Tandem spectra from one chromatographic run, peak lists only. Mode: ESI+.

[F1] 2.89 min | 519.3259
strong (>30%): 181.044 182.060 189.089 197.797 218.133 223.036 257.138 281.148 304.988 319.654 321.093 357.143 361.129 370.097 382.128 405.021 416.157 428.103 439.111 463.114 486.135 491.515 503.297 517.285
medium (5-30%): 403.097 490.312

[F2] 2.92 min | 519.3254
strong (>30%): 79.898 124.966 126.971 137.056 177.161 183.076 192.099 249.050 249.107 258.032 278.140 339.017 341.004 343.188 353.097 363.052 367.120 374.080 397.027 407.146 475.107 484.254 487.122 502.163 516.135 516.207 517.144
medium (5-30%): 413.826 414.141 414.344 414.790 443.428 474.044 515.227

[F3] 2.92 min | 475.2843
strong (>30%): 99.020 176.125 181.050 191.080 211.076 221.129 237.003 242.992 249.110 264.998 267.131 281.011 288.076 297.109 309.039 325.087 333.191 369.951 389.098 393.112 411.752 413.235 416.209 420.119 436.962 441.068 465.218 473.207 473.261
medium (5-30%): 153.865 154.100 297.137 341.399 422.132 435.212 473.161

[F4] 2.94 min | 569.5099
strong (>30%): 116.981 124.080 151.037 178.959 181.044 219.102 220.083 225.082 226.059 237.000 249.110 249.138 251.092 251.115 265.138 307.153 309.168 310.131 311.159 339.142 343.148 361.155 361.167 362.173 363.162 373.103 376.111 429.025 475.988 477.043 482.670 484.149 498.234 550.255 563.454 567.551

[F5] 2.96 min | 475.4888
strong (>30%): 77.980 109.046 146.052 185.077 195.084 211.076 212.977 237.086 246.132 287.125 293.120 297.144 299.095 328.126 331.136 341.219 343.155 343.196 364.111 373.930 375.275 376.150 385.141 385.199 405.169 414.106 473.092 473.162 473.314
medium (5-30%): 279.137 288.790 454.695 475.493

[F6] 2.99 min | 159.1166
strong (>30%): 97.964 110.957 116.972 129.018 133.063 138.041 139.965 141.960 145.168

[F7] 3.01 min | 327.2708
strong (>30%): 133.064 137.057 285.276 295.133 325.192
medium (5-30%): 91.952 94.037 108.059 108.960 122.036 128.984 134.061 146.064 149.072 158.999 159.062 163.073 164.029 181.047 190.089 199.059 204.104 230.037 263.101 264.144 265.106 277.073 282.091 283.070 285.116 285.304 291.100 295.079 296.129 311.219 325.152

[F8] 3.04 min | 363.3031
strong (>30%): 133.063 137.057 143.087 163.072 187.129 191.069 203.099 233.083 285.142 295.133 296.126 301.084 305.130 317.069 326.956 327.143 328.151 331.139
medium (5-30%): 108.052 131.055 131.169 136.047 165.193 193.038 227.888 246.014 299.098 346.162 347.066

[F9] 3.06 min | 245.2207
strong (>30%): 115.071 125.106 153.088 162.113 167.099 171.097 172.100 180.119 214.082 227.120
medium (5-30%): 98.969 167.142 169.085 177.095 181.119 189.127 205.077 215.131 228.134

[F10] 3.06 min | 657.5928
strong (>30%): 137.057 181.063 193.052 194.101 228.979 251.174 253.077 272.114 283.053 285.132 324.019 349.156 351.145 352.167 357.060 366.202 373.130 374.300 375.059 393.178 393.219 394.183 394.222 396.196 411.211 431.055 449.727 453.177 458.419 591.196 612.114 615.328 635.681 636.403 641.992 654.419

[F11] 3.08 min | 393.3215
strong (>30%): 141.076 142.021 149.034 155.070 187.020 192.022 198.871 201.102 204.118 207.977 210.025 219.080 223.086 228.023 233.081 233.129 246.108 256.102 269.027 274.057 286.704 301.108 327.082 327.122 340.187 342.194 350.228 351.190 375.186 377.228 389.111 391.158
medium (5-30%): 194.928

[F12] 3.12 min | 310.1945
strong (>30%): 211.074 291.101 308.152
medium (5-30%): 82.996 128.039 151.038 156.075 156.095 163.032 184.055 185.980 199.074 205.079 214.927 254.075 260.079 264.144 265.881 267.061 271.265 274.067 275.163 277.076 278.163 291.172 291.198 292.095 293.114 295.079 295.219 297.068

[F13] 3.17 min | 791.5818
strong (>30%): 499.162 503.225 603.199
medium (5-30%): 105.910 149.053 176.096 257.192 309.123 311.197 326.050 326.362 395.186 395.226 405.153 408.701 420.666 421.099 423.188 426.120 431.141 431.195 450.044 453.109 477.921 521.051 537.097 537.845 566.263 590.620 602.123 604.216 614.044 631.648 641.054 720.580 723.788

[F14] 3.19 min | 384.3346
strong (>30%): 120.090 145.984 166.064 167.034 167.063 179.876 181.047 185.917 205.120 208.077 232.139 235.102 237.129 241.092 259.098 267.160 268.081 275.003 285.099 307.146 308.095 316.676 319.102 328.090 333.025 345.115 349.204 349.975 353.146 355.329 373.216 373.708 374.215 381.685 381.712 382.221

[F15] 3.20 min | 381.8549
strong (>30%): 166.087 181.087 183.074 192.072 200.169 231.061 232.128 254.135 267.108 279.120 307.093 309.102 311.088 313.198 319.188 320.131 320.237 325.170 329.190 333.134 355.082 355.213 362.101 362.226 362.715 363.223 363.261 364.339 365.206 366.251 373.207 373.899 379.161 379.201 379.290 380.213

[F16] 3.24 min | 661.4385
strong (>30%): 91.051 110.074 151.035 153.047 157.118 181.048 201.023 221.031 225.086 255.094 281.001 301.103 319.116 321.264 325.092 325.120 329.129 368.009 602.073 603.245
medium (5-30%): 168.883 196.088 273.099 313.099 339.131 355.217 416.161 448.146 449.116 456.300 497.168 501.655 545.923 569.207 627.165 645.036

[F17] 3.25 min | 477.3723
strong (>30%): 176.027 224.867 237.120 279.130 281.168 297.148 317.069 334.148 359.052 363.157 364.160 418.958 432.142 449.078 458.304 475.267
medium (5-30%): 145.060 151.040 157.068 222.964 236.027 247.107 251.102 270.128 280.165 282.146 286.104 289.310 307.198 316.152 347.151 412.249 416.177 433.127 436.280 459.199

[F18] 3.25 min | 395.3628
strong (>30%): 118.116 131.048 133.084 177.089 179.089 181.041 188.102 196.863 210.115 215.035 232.133 235.117 237.153 243.144 254.052 265.165 293.175 295.681 304.119 309.214 320.679 341.120 351.185 352.223 353.213 362.722 367.120 372.277 381.098 384.754 387.456 392.747 393.186 393.241 393.247 393.752

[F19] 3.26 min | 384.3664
strong (>30%): 94.974 113.063 123.080 125.053 133.081 136.861 171.104 181.044 189.001 199.127 204.121 258.085 265.170 283.193 311.197 313.194 327.010 331.179 337.096 342.061 349.208 358.328 362.245 367.208 367.238 373.092 381.222 382.167
medium (5-30%): 243.148 267.157 336.045 336.111 350.094 357.064

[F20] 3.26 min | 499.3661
strong (>30%): 137.019 165.147 168.951 181.047 204.098 206.959 229.048 250.047 281.064 285.794 288.857 316.141 338.109 343.059 347.151 348.131 368.769 372.201 405.021 406.063 414.146 427.439 427.522 435.515 442.160 456.053 456.270 457.142 459.284 462.116 479.240 483.177 497.166 497.255
medium (5-30%): 93.119 496.782

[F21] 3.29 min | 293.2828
strong (>30%): 102.091 136.085 146.902 149.061 150.908 160.128 169.054 173.101 175.083 181.049 181.862 183.109 192.058 195.134 209.098 209.944 215.064 225.097 232.103 233.152 264.099 268.150 273.220 275.132 275.254 276.996 291.073 291.121 291.149 291.195
medium (5-30%): 161.134 183.216 259.155

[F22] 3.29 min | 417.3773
strong (>30%): 128.156 131.064 133.082 166.097 171.102 175.089 179.082 199.109 205.080 208.135 210.115 211.114 213.023 217.091 232.130 233.089 234.769 251.055 264.031 276.156 283.153 285.939 324.138 355.067 365.156 371.142 376.443 377.745 384.239 388.134 395.099 395.214 406.747 407.249 414.789 415.272

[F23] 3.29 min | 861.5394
strong (>30%): 151.042 173.085 181.036 202.057 270.099 298.889 307.076 313.096 326.888 340.092 351.167 386.935 393.227 400.146 401.122 497.244 499.194 502.092 503.118 548.073 565.122 605.163 629.819 645.941 665.891 670.932 681.799 688.691 721.922 739.099 746.844 754.235 788.184 797.096 802.369 836.595

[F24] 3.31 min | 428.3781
strong (>30%): 121.062 144.072 145.103 169.075 193.118 209.109 210.112 238.083 262.133 277.086 279.013 295.086 315.003 324.145 347.177 359.229 364.058 369.136 373.211 380.966 382.256 385.195 388.196 392.099 396.251 408.170 411.183 411.284 412.681 413.231 417.230 417.738 418.242 425.262 425.741 426.265

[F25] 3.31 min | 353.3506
strong (>30%): 229.054 295.158 316.106 351.178
medium (5-30%): 137.094 149.895 157.031 172.089 181.041 205.120 238.067 240.067 248.994 285.183 337.224 351.227 351.271

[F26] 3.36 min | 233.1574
strong (>30%): 101.036 116.964 120.076 133.927 144.957 144.990 167.068 173.090 187.017 191.030 192.102 217.096 217.219

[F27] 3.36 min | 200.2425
strong (>30%): 156.135 183.146
medium (5-30%): 89.114 107.959 126.956 128.945 141.930 144.081 157.143 157.992 158.961 183.114 184.151
weak (<5%): 181.151

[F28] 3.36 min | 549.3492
strong (>30%): 110.867 135.039 137.019 139.072 163.064 167.070 181.045 207.094 207.145 222.130 223.136 248.946 296.105 304.164 332.204 344.143 347.003 349.182 365.026 367.217 381.773 397.134 397.202 481.119 482.058 489.121 495.204 506.658 509.457 509.987 519.122 522.169 526.479 533.262 537.516 547.029

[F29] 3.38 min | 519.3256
strong (>30%): 90.860 120.955 137.056 174.024 209.025 209.118 214.076 250.050 252.156 253.098 254.217 293.130 302.082 323.232 335.174 337.159 349.859 360.411 365.125 377.853 378.198 379.073 401.197 469.261 473.144 498.478 498.896 499.225 500.159 501.116 501.276 502.176 509.489 517.221
medium (5-30%): 305.133 338.753

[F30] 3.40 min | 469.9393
strong (>30%): 104.103 133.080 139.065 163.059 177.106 209.077 254.129 265.076 276.166 278.173 289.138 300.946 325.245 337.180 380.119 385.125 395.233 400.827 425.048 432.224 438.069 439.744 448.306 450.259 450.854 458.771 459.284 460.312 461.259 461.722 461.771 462.270 463.125 467.253 467.810 468.280

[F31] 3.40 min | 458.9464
strong (>30%): 145.038 163.036 166.084 167.073 188.091 210.117 232.070 243.144 254.147 255.097 265.167 271.087 287.192 294.177 295.691 298.166 348.116 359.018 375.201 384.130 385.113 387.949 395.111 401.142 439.115 439.252 441.285 450.128 450.265 450.761 457.104 457.144 457.240

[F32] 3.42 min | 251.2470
strong (>30%): 118.909 124.999 128.021 128.995 133.102 147.008 154.043 159.077 189.039 191.022 192.027 194.087 201.927 214.944 217.079 217.164 224.106 233.135 239.232 242.137 249.149
medium (5-30%): 102.093 134.010 147.070 175.107 195.111

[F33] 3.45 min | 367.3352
strong (>30%): 117.043 125.017 125.055 145.101 157.086 167.083 185.074 204.110 225.112 226.092 227.011 227.083 233.038 233.108 248.031 251.121 251.146 252.814 259.146 264.879 274.324 275.119 282.173 291.158 301.094 304.751 307.118 308.162 309.126 309.164 309.196 310.058 311.018 350.019 364.058 365.179

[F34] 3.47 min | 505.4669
strong (>30%): 144.070 177.112 210.129 211.172 231.140 254.135 276.163 287.139 289.937 295.683 318.218 342.187 353.221 364.198 386.243 391.237 417.205 423.131 424.684 444.167 456.122 459.336 461.270 465.137 468.086 472.275 489.968 494.289 494.313 494.806 502.026 502.770 502.817 503.239 503.309 503.755

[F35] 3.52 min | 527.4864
strong (>30%): 91.860 133.087 185.082 199.123 232.124 232.148 235.981 243.154 254.143 263.110 274.179 276.148 298.171 306.166 317.118 320.187 325.195 347.178 409.896 470.952 476.299 495.164 516.794 524.281 524.823 525.256 525.317
medium (5-30%): 263.068 287.094 375.131 426.181 431.236 479.187

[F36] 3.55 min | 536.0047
strong (>30%): 133.086 134.091 155.099 173.072 199.128 205.094 207.053 221.137 222.118 239.115 239.140 243.144 254.049 287.185 333.100 338.775 339.156 341.108 387.153 389.168 407.213 429.255 472.304 494.783 495.306 500.710 511.021 521.096 527.287 528.787 533.279 534.278 534.319

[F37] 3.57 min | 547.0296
strong (>30%): 151.040 186.965 192.060 203.102 219.112 221.132 251.124 253.985 276.152 276.953 295.677 305.060 320.184 322.166 349.193 378.995 382.454 387.314 393.195 417.741 419.210 433.143 437.028 449.794 475.536 478.974 481.263 486.186 489.188 515.986 531.226 538.320 544.589 545.165 545.200 545.217

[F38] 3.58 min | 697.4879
strong (>30%): 125.075 151.118 164.991 181.052 203.845 206.084 225.073 265.151 270.085 297.154 299.064 312.058 325.091 335.173 341.178 341.233 343.092 376.153 412.038 432.398 459.139 480.569 481.228 501.173 575.070 588.233 597.161 602.507 623.349 643.469 651.428 659.733 681.235 695.208 695.694 695.904

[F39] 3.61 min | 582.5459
strong (>30%): 133.086 149.053 177.120 184.066 201.110 221.129 243.144 255.103 265.164 274.096 287.169 306.665 309.679 339.105 352.118 358.152 383.085 387.164 387.209 439.232 492.508 497.186 524.660 529.919 537.623 542.187 550.176 564.758 571.669 574.742 575.610 579.338 579.842 580.082 580.349 580.836

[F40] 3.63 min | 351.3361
strong (>30%): 136.954 155.107 166.095 195.100 208.095 238.095 250.192 268.052 290.144 301.170 305.141 330.169 331.183 335.214 337.155 349.119 349.190 349.204
medium (5-30%): 109.062 201.113 218.906

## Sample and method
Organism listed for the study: Homo sapiens
Mass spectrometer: maXis
Dataset: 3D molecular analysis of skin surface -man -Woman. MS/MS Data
